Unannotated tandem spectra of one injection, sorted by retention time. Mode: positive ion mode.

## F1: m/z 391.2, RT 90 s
{"mz_values": [86.0,116.0,149.0,149.0,164.1,165.1,194.1,212.1,216.9,229.1,230.1,231.1,293.0,307.1,308.2,355.2,356.2,373.2], "intensity_values": [5,10,10,5,6,6,6,20,4,9,100,8,13,20,6,19,6,8]}

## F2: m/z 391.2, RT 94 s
{"mz_values": [70.0,102.0,120.0,149.0,149.0,164.1,212.1,222.1,230.1,231.1,258.1,297.5,307.1,308.1,337.2,355.2,356.2,373.2], "intensity_values": [7,5,6,16,5,7,21,6,100,6,7,8,43,6,5,30,5,10]}

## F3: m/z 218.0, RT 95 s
{"mz_values": [71.9,88.9,90.9,98.9,99.9,100.9,111.9,116.9,132.9,133.9,135.0,142.9,150.9,151.9,153.0,155.9,168.9,173.9], "intensity_values": [3,4,7,100,3,4,3,54,45,6,24,8,50,5,10,6,5,4]}

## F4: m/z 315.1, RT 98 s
{"mz_values": [98.9,105.0,106.0,116.9,149.0,150.0,153.0,177.0,195.0,213.0,233.0,275.0,293.0], "intensity_values": [22,33,3,12,100,10,4,8,15,7,4,7,12]}

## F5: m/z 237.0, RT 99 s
{"mz_values": [90.9,98.9,101.9,116.9,131.0,132.9,135.0,150.9,151.9,153.0,177.0,177.0,195.0], "intensity_values": [6,100,5,45,5,18,29,21,4,11,4,3,10]}

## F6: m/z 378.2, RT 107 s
{"mz_values": [72.0,98.9,116.0,122.0,136.0,137.0,149.0,235.1,256.9,275.0,279.1,293.0], "intensity_values": [3,4,17,3,100,5,4,17,4,5,6,10]}

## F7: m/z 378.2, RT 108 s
{"mz_values": [70.0,72.0,116.0,122.0,136.0,137.0,153.0,235.1,256.9,275.0,279.1,293.0], "intensity_values": [3,6,33,4,100,9,3,19,3,6,6,9]}

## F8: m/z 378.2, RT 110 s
{"mz_values": [72.0,116.0,136.0,137.0,235.1,256.9,275.0,279.1,293.0], "intensity_values": [7,22,100,5,12,3,4,3,9]}

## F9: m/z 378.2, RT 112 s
{"mz_values": [70.0,72.0,98.9,116.0,119.0,136.0,137.0,235.1,256.9,275.0,279.1,293.0], "intensity_values": [3,3,3,25,3,100,9,15,4,5,4,8]}

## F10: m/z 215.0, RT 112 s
{"mz_values": [70.9,72.9,90.9,98.9,100.9,108.9,116.9,130.9,132.9,142.9,148.9,149.9,150.9,151.9,155.9,167.9,168.9,174.0], "intensity_values": [5,8,20,9,8,5,4,6,100,23,6,8,97,5,11,4,9,4]}

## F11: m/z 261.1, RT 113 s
{"mz_values": [98.0,98.9,107.0,116.9,135.0,136.0,153.0,154.0,155.0,159.0,177.0,195.0], "intensity_values": [4,100,18,50,24,15,11,6,7,6,6,4]}

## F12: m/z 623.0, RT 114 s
{"mz_values": [289.9,331.9,351.9,394.0,414.0,416.0,456.0,458.0,476.0,478.0,540.0,541.0,558.0,623.0], "intensity_values": [5,8,7,18,10,12,16,5,18,31,82,8,29,100]}

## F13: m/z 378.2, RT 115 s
{"mz_values": [72.0,116.0,119.0,136.0,137.0,235.1,236.1,252.9,256.9,275.0,279.1,293.0], "intensity_values": [5,28,3,100,8,20,3,4,7,8,6,13]}

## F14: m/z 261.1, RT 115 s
{"mz_values": [98.0,98.9,99.9,107.0,116.9,135.0,136.0,147.0,153.0,154.0,155.0,177.0,186.0,195.0,201.0,201.0,261.1], "intensity_values": [7,100,4,24,51,35,28,4,10,9,8,9,4,5,8,4,3]}

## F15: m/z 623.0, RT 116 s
{"mz_values": [289.9,331.9,351.9,353.9,394.0,414.0,416.0,456.0,458.0,476.0,478.0,479.0,540.0,541.0,558.0,559.0,623.0], "intensity_values": [6,8,7,4,15,12,11,14,4,21,32,4,88,10,35,4,100]}

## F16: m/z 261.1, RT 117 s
{"mz_values": [98.9,107.0,116.9,135.0,136.0,140.0,153.0,154.0,158.0,159.0,177.0,195.0], "intensity_values": [100,7,47,27,6,3,9,4,4,6,3,5]}

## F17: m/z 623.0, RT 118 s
{"mz_values": [289.9,329.9,331.9,351.9,353.9,394.0,414.0,416.0,456.0,458.0,476.0,478.0,479.0,540.0,541.0,558.0,623.0], "intensity_values": [6,4,8,6,5,16,10,13,14,5,18,31,4,82,10,27,100]}

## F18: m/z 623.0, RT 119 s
{"mz_values": [289.9,331.9,351.9,394.0,414.0,416.0,456.0,458.0,476.0,478.0,540.0,541.0,558.0,623.0], "intensity_values": [4,6,7,17,10,12,16,5,18,29,81,10,25,100]}

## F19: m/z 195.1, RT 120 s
{"mz_values": [70.9,72.9,83.0,90.9,108.9,110.0,123.0,130.9,132.9,138.0,139.0,142.9,148.9,150.9,154.0,155.9,174.0,195.1], "intensity_values": [5,5,4,10,3,24,12,4,45,100,7,8,5,40,6,6,7,32]}

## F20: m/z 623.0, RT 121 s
{"mz_values": [289.9,329.9,331.9,351.9,353.9,374.0,394.0,414.0,416.0,456.0,458.0,476.0,478.0,540.0,541.0,558.0,623.0], "intensity_values": [6,4,8,6,4,4,14,12,12,15,5,17,34,82,8,29,100]}

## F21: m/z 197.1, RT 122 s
{"mz_values": [70.9,72.9,83.0,90.9,98.9,110.0,116.9,123.0,132.9,135.0,138.0,139.0,142.9,150.9,155.9,168.9,174.0,195.1], "intensity_values": [9,16,9,15,47,24,30,18,83,20,100,9,19,69,13,9,12,26]}

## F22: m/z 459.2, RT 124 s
{"mz_values": [70.0,86.0,102.0,197.1,199.1,215.1,216.1,217.1,218.1], "intensity_values": [9,6,8,5,5,30,5,100,17]}

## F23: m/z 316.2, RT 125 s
{"mz_values": [70.0,86.0,98.9,101.9,105.0,116.0,116.9,120.0,128.1,129.1,135.0,149.0,150.0,173.1,177.0,195.0,275.0,293.0], "intensity_values": [5,12,16,4,36,16,9,7,6,4,13,100,13,46,5,10,5,14]}

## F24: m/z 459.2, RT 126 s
{"mz_values": [70.0,86.0,102.0,129.0,197.1,215.1,216.1,217.1,218.1,243.1], "intensity_values": [13,8,6,7,8,24,5,100,8,4]}

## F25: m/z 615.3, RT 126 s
{"mz_values": [70.0,129.1,150.0,181.1,209.1,222.1,240.1,247.1,248.1,286.1,333.1,351.2,358.1,369.2,370.2,376.1,466.2,615.3], "intensity_values": [4,12,10,6,8,4,19,100,13,4,4,12,5,20,5,4,6,34]}

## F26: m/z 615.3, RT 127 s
{"mz_values": [70.0,129.1,150.0,181.1,209.1,222.1,240.1,247.1,248.1,249.1,286.1,351.2,358.1,369.2,370.2,466.2,615.3], "intensity_values": [5,13,11,4,8,7,17,100,12,4,6,9,3,18,5,4,26]}

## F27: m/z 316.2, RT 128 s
{"mz_values": [70.0,84.0,86.0,98.9,105.0,116.0,116.9,120.0,135.0,143.1,149.0,150.0,173.1,174.1,177.0,195.0,275.0,293.0], "intensity_values": [9,4,18,18,30,15,5,5,4,4,100,11,32,4,4,8,4,5]}

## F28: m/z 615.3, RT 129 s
{"mz_values": [70.0,129.1,150.0,181.1,209.1,222.1,240.1,247.1,248.1,249.1,286.1,351.2,352.2,358.1,369.2,376.1,466.2,615.3], "intensity_values": [5,13,11,5,9,7,12,100,9,6,6,13,5,5,17,5,6,15]}

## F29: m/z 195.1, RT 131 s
{"mz_values": [70.9,72.9,83.0,88.9,90.9,109.0,110.0,111.9,123.0,132.9,138.0,139.0,142.9,148.9,150.9,155.9,174.0,195.1], "intensity_values": [3,8,10,4,7,6,23,5,12,31,100,7,8,7,35,5,4,25]}

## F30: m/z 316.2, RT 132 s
{"mz_values": [70.0,86.0,98.9,105.0,110.0,116.0,116.9,128.1,135.0,149.0,150.0,171.1,173.1,174.1,177.0,195.0,256.9,275.0], "intensity_values": [7,10,14,55,7,35,10,7,9,100,19,4,41,5,5,6,8,7]}

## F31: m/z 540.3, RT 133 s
{"mz_values": [70.0,136.0,150.1,171.0,198.1,203.1,216.1,217.1,234.1,244.1,262.1,280.1,313.1,341.1,361.2,362.2,371.2,456.2], "intensity_values": [18,18,16,17,21,32,100,17,30,14,22,37,52,26,65,15,19,41]}

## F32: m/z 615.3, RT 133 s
{"mz_values": [70.0,129.1,150.0,209.1,222.1,240.1,247.1,248.1,249.1,268.1,286.1,341.2,351.2,358.1,369.2,370.2,376.1,615.3], "intensity_values": [5,9,10,4,6,12,100,12,9,4,4,4,9,5,13,4,4,25]}

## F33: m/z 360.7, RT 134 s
{"mz_values": [70.0,84.0,84.0,86.0,110.0,116.0,129.1,156.0,163.0,166.0,176.1,226.1,235.1,244.1,275.0,289.1,293.0,337.1], "intensity_values": [23,17,15,13,60,100,59,14,14,12,22,12,19,14,12,18,17,16]}

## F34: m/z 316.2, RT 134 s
{"mz_values": [86.0,98.9,102.0,105.0,106.0,116.0,116.9,128.1,135.0,149.0,150.0,173.1,195.0,197.9,213.0,256.9,275.0,293.0], "intensity_values": [12,14,4,47,4,22,6,10,5,100,13,35,6,5,5,5,5,10]}

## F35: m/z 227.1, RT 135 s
{"mz_values": [68.0,72.0,86.0,86.0,114.0,114.0,124.1,136.1,137.1,140.0,143.0,153.1,153.1,166.1,170.0,181.1,199.1,227.1], "intensity_values": [19,8,65,14,30,33,8,30,7,13,10,6,15,7,19,8,25,100]}

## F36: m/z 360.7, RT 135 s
{"mz_values": [110.0,111.0,116.0,129.1,156.0,163.0,176.1,181.0,207.1,215.1,223.1,226.1,235.1,251.1,293.0,303.2,337.1,355.1], "intensity_values": [100,10,56,75,13,18,22,8,11,8,12,17,20,9,15,8,12,11]}

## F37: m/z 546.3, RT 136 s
{"mz_values": [72.0,86.0,102.0,141.0,143.1,148.0,159.0,171.0,185.1,187.0,188.0,213.1,247.1,248.1,272.1,300.1,301.1,399.2], "intensity_values": [10,75,7,8,6,33,43,7,31,100,10,17,50,8,20,90,17,8]}

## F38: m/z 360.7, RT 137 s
{"mz_values": [84.0,84.0,110.0,116.0,129.1,130.1,156.0,166.0,176.1,221.1,235.1,251.1,253.1,275.0,289.1,293.0,299.1,355.1], "intensity_values": [22,28,100,68,71,15,15,11,18,10,14,21,12,10,17,32,15,20]}

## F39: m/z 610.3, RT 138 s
{"mz_values": [70.0,155.0,171.0,187.1,203.1,244.1,254.1,268.1,325.1,357.2,358.2,424.2,454.2,455.2,456.2,482.2,511.2,610.3], "intensity_values": [17,14,16,18,7,10,8,14,12,42,10,10,100,21,8,10,17,26]}

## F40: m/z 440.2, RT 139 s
{"mz_values": [70.0,86.0,86.0,110.0,116.0,127.0,143.0,155.0,171.0,175.1,183.1,208.6,213.1,255.1,278.1,412.2,416.2,425.2], "intensity_values": [10,9,10,11,10,62,16,100,19,8,15,8,11,14,10,8,14,11]}

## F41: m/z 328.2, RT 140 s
{"mz_values": [70.0,72.0,84.0,86.0,87.0,105.0,116.0,129.1,149.0,155.0,171.0,185.1,187.1,213.1,215.1,290.9], "intensity_values": [26,14,5,100,6,6,75,7,14,4,6,63,6,5,9,4]}

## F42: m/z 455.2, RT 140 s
{"mz_values": [70.0,84.0,86.0,102.0,127.0,167.0,169.1,171.0,173.1,181.1,189.1,195.0,213.1,215.1,216.1,241.1,292.1], "intensity_values": [24,7,3,6,4,6,8,5,5,5,3,8,9,100,18,3,4]}

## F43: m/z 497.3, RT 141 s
{"mz_values": [70.0,127.0,128.0,133.0,155.0,156.0,213.1,230.1,231.1,240.1,250.1,268.1], "intensity_values": [9,26,4,7,52,5,13,100,13,4,4,3]}

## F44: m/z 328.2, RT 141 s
{"mz_values": [70.0,72.0,86.0,86.0,105.0,110.0,116.0,129.1,130.1,149.0,183.1,185.1,186.1,192.9,210.9,233.1,246.1,307.1], "intensity_values": [13,24,4,100,17,5,79,4,5,18,8,61,4,5,9,4,6,5]}

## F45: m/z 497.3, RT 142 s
{"mz_values": [70.0,86.0,127.0,133.0,143.0,155.0,156.0,171.0,213.1,230.1,231.1,240.1,268.1], "intensity_values": [10,4,32,11,3,56,6,4,18,100,13,4,4]}

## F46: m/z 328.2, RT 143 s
{"mz_values": [70.0,72.0,84.0,86.0,87.0,98.9,105.0,110.0,116.0,116.9,117.0,130.0,143.0,149.0,183.1,185.1,192.9,213.1], "intensity_values": [13,15,6,100,7,7,9,9,64,6,6,6,7,21,11,65,6,7]}

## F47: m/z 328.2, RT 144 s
{"mz_values": [70.0,72.0,86.0,116.0,117.0,149.0,185.1,213.1,229.1], "intensity_values": [10,33,46,100,3,5,54,8,9]}

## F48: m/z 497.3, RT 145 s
{"mz_values": [70.0,86.0,127.0,129.1,133.0,145.0,155.0,156.0,158.1,171.0,175.1,183.1,213.1,230.1,231.1,240.1,399.2,416.2], "intensity_values": [16,7,52,6,13,6,67,5,6,9,5,5,11,100,13,5,6,5]}

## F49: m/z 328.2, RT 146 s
{"mz_values": [70.0,72.0,86.0,116.0,117.0,185.1,186.1,213.1,229.1,230.1], "intensity_values": [13,33,67,100,6,52,7,5,15,4]}

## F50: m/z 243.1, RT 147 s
{"mz_values": [70.0,84.0,84.0,86.0,98.9,102.9,116.9,132.1,135.0,139.0,140.0,153.0,157.0,183.0,186.0,197.1,201.0,201.0], "intensity_values": [3,48,5,20,100,4,56,8,33,5,9,11,4,5,7,3,5,13]}

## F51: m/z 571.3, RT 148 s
{"mz_values": [70.0,133.0,197.1,213.1,215.1,216.1,230.1,231.1,243.1,244.1,329.2], "intensity_values": [8,6,7,12,46,7,100,10,21,3,6]}

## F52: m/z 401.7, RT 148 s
{"mz_values": [70.0,84.0,129.1,130.0,136.0,147.0,155.1,181.1,183.1,219.1,227.1,233.1,244.1,245.1,261.1,281.2,299.2,396.2], "intensity_values": [22,22,41,20,32,64,14,28,17,11,30,20,100,12,19,17,48,16]}

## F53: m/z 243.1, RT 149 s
{"mz_values": [98.9,116.9,130.0,135.0,143.0,144.0,146.0,156.0,157.1,158.1,167.0,168.0,170.1,171.1,172.1,182.1,183.0,228.1], "intensity_values": [100,41,22,18,9,13,10,11,24,10,36,29,24,27,60,75,11,10]}

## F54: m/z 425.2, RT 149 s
{"mz_values": [110.0,116.0,120.0,129.1,132.0,162.1,171.0,198.1,202.1,246.1,247.1,263.1,264.1,265.1,341.1,342.1,389.2,407.2], "intensity_values": [7,17,18,8,9,12,7,11,8,22,9,9,100,19,42,7,48,11]}

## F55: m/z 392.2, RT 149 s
{"mz_values": [70.0,84.0,86.0,110.0,116.0,120.0,121.0,129.1,136.0,136.9,137.0,149.0,217.1,235.1,245.1,246.1,256.9,324.1], "intensity_values": [31,13,6,13,15,41,14,19,24,7,8,15,10,10,100,10,10,6]}

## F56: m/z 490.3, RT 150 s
{"mz_values": [116.0,150.1,164.1,180.1,198.1,212.1,216.1,230.1,234.1,263.2,264.2,265.2,291.2,293.2,311.2,312.2,329.2,406.2], "intensity_values": [10,22,15,15,21,42,100,25,39,61,10,12,33,14,53,14,13,17]}

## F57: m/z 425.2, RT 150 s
{"mz_values": [116.0,120.0,132.0,146.1,162.1,171.0,198.1,228.1,246.1,263.1,264.1,265.1,289.1,341.1,342.1,371.1,389.2,407.2], "intensity_values": [15,18,8,12,9,8,20,14,16,14,100,18,12,61,12,9,49,10]}

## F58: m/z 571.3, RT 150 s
{"mz_values": [70.0,116.0,127.0,129.1,136.0,155.0,171.0,197.1,213.1,213.1,215.1,230.1,231.1,243.1,244.1,286.1,342.2,417.2], "intensity_values": [8,5,5,6,4,7,9,8,13,13,39,100,12,23,7,6,4,12]}

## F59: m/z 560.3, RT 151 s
{"mz_values": [70.0,84.0,86.0,116.0,120.0,127.0,129.1,155.0,171.0,185.1,203.1,217.1,218.1,230.1,231.1,232.1,329.2,442.3], "intensity_values": [15,5,17,8,7,13,8,7,5,6,42,100,11,8,54,7,11,6]}

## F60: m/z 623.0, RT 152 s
{"mz_values": [289.9,331.9,351.9,353.9,394.0,414.0,416.0,456.0,458.0,476.0,478.0,540.0,541.0,558.0,559.0,623.0], "intensity_values": [5,9,5,4,16,11,10,14,4,16,31,79,10,28,4,100]}

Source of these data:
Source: Bacteroides vulgatus
MS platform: impact HD
Setting: anaerobic
Strain: ATCC 8482
Treatment: chemical mixture
Medium: diluted BHI
Extract: 50% methanol-water
Time: 48 h
Data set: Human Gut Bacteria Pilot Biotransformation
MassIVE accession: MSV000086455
